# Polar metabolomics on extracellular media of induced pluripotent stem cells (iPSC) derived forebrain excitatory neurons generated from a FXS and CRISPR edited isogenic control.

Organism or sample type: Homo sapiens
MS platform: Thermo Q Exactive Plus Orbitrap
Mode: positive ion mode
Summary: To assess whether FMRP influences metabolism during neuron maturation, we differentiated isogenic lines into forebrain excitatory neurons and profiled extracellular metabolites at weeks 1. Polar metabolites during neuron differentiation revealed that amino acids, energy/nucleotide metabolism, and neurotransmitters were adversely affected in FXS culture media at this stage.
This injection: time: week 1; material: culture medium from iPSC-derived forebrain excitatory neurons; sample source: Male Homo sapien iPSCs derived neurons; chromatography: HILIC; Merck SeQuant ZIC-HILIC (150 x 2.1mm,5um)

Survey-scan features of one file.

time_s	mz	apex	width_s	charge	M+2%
454	147.055	4.6e4	36	-	-
454	210.197	4.1e4	23	-	-
454	194.081	2.9e4	7	-	-
456	319.093	1.9e5	13	-	-
456	105.045	1.1e5	143	-	-
456	260.124	9.5e4	12	-	-
456	200.007	8.8e4	16	-	-
456	155.154	8.2e4	33	-	-
456	112.051	8.0e4	72	-	-
456	121.084	6.5e4	42	-	-
456	83.086	2.7e4	13	-	-
457	110.072	3.7e5	35	-	-
457	156.984	3.3e5	23	-	-
457	248.113	2.6e5	12	1	-
457	144.102	2.4e5	53	-	-
457	230.102	1.2e5	10	-	-
457	141.102	1.1e5	75	-	-
457	115.050	6.4e4	38	-	-
457	101.060	3.9e4	17	-	-
457	200.962	3.8e4	14	-	-
457	342.118	3.7e4	13	-	-
457	73.529	3.2e4	6	-	-
457	212.064	3.1e4	10	-	-
458	114.055	4.4e5	26	1	-
458	212.106	1.6e5	19	-	-
458	258.097	1.2e5	13	-	-
458	158.981	1.1e5	20	-	-
458	82.945	8.6e4	23	-	-
458	170.117	6.0e4	48	-	-
458	362.155	5.7e4	12	-	-
458	177.044	5.5e4	13	-	-
458	448.050	5.2e4	12	-	-
458	152.983	4.4e4	16	-	-
458	297.159	4.2e4	16	-	-
458	115.958	4.2e4	13	-	-
458	164.128	4.1e4	9	-	-
458	283.165	3.8e4	22	-	-
458	272.186	3.0e4	10	-	-
460	74.061	3.0e5	29	-	-
460	118.065	1.3e5	39	-	-
